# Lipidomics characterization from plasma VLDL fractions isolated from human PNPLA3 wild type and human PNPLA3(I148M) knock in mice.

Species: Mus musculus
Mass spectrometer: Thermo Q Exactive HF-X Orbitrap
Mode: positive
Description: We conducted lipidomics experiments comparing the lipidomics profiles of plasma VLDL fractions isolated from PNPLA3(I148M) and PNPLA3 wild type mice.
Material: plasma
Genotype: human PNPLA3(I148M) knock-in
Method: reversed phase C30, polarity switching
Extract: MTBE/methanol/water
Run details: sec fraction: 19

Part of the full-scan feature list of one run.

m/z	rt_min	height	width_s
333.240	14.47	1.2e5	15
645.499	14.47	1.1e5	26
302.305	14.48	1.3e5	92
759.674	14.48	1.1e5	31
1067.945	14.50	3.0e5	7
476.307	14.50	1.2e5	55
378.321	14.50	1.2e5	16
266.139	14.50	1.1e5	15
414.270	14.50	1.1e5	27
726.463	14.50	1.0e5	14
629.503	14.50	1.0e5	6
1068.943	14.51	4.9e5	8
1041.930	14.51	3.6e5	8
998.888	14.51	2.8e5	10
245.963	14.51	2.7e5	8
245.971	14.51	1.7e5	9
1112.966	14.51	1.5e5	6
246.222	14.51	1.3e5	8
747.525	14.51	1.1e5	9
747.565	14.51	1.1e5	4
372.280	14.51	1.0e5	49
748.522	14.51	9.9e4	6
313.996	14.51	9.8e4	8
1003.842	14.53	4.8e5	11
981.861	14.53	4.0e5	11
1158.013	14.53	2.7e5	8
246.214	14.53	1.9e5	7
252.181	14.53	1.7e5	396
315.123	14.53	1.6e5	290
1085.962	14.53	1.6e5	6
1096.971	14.53	1.6e5	7
274.201	14.53	1.5e5	203
224.855	14.53	1.4e5	5
251.459	14.53	1.3e5	7
679.635	14.53	1.3e5	42
335.219	14.53	1.1e5	15
725.689	14.53	1.1e5	12
251.710	14.53	1.0e5	4
601.472	14.54	1.8e5	67
513.420	14.54	1.7e5	216
497.425	14.54	1.7e5	83
264.181	14.54	1.2e5	11
212.176	14.54	1.1e5	16
214.180	14.54	1.1e5	6
701.583	14.54	1.1e5	7
1051.971	14.56	2.2e5	5
1007.944	14.56	1.8e5	7
220.935	14.56	1.4e5	196
1023.970	14.56	1.4e5	5
1048.976	14.56	1.4e5	5
339.052	14.56	1.1e5	41
961.892	14.59	1.6e5	8
595.524	14.59	1.1e5	6
689.644	14.60	1.0e5	12
546.286	14.63	1.1e5	7
808.584	14.65	3.1e5	11
372.280	14.65	1.2e5	4
714.659	14.66	1.2e5	5
211.144	14.66	1.1e5	18
560.525	14.68	2.6e5	20
629.503	14.68	1.2e5	27
393.333	14.68	1.1e5	20
430.364	14.68	1.1e5	8
340.332	14.68	1.1e5	20
365.193	14.68	9.6e4	6
768.555	14.69	4.7e5	8
281.233	14.69	1.3e5	17
216.146	14.69	1.1e5	50
223.070	14.72	1.2e5	60
565.481	14.72	1.1e5	12
221.101	14.73	1.2e5	12
341.230	14.73	9.7e4	19
647.559	14.75	3.4e5	12
625.578	14.75	1.5e5	12
323.219	14.75	1.4e5	157
645.499	14.75	1.2e5	16
271.177	14.75	1.1e5	17
684.557	14.76	2.8e5	7
381.341	14.76	1.2e5	11
219.086	14.76	1.1e5	14
215.176	14.78	1.0e5	13
270.156	14.80	1.0e5	47
243.019	14.80	1.0e5	23
378.321	14.80	9.7e4	9
405.126	14.81	1.3e5	30
287.147	14.81	1.2e5	17
240.190	14.81	1.2e5	131
494.477	14.81	9.6e4	16
246.243	14.82	1.2e5	18
239.080	14.82	1.2e5	20
226.012	14.82	1.2e5	10
212.176	14.82	1.1e5	33
306.031	14.84	1.1e5	16
595.523	14.84	1.1e5	25
381.150	14.84	1.0e5	8
297.203	14.85	1.7e5	284
311.256	14.87	1.2e5	21
242.161	14.87	9.8e4	5
251.223	14.88	1.3e5	131
1043.935	14.88	1.0e5	6
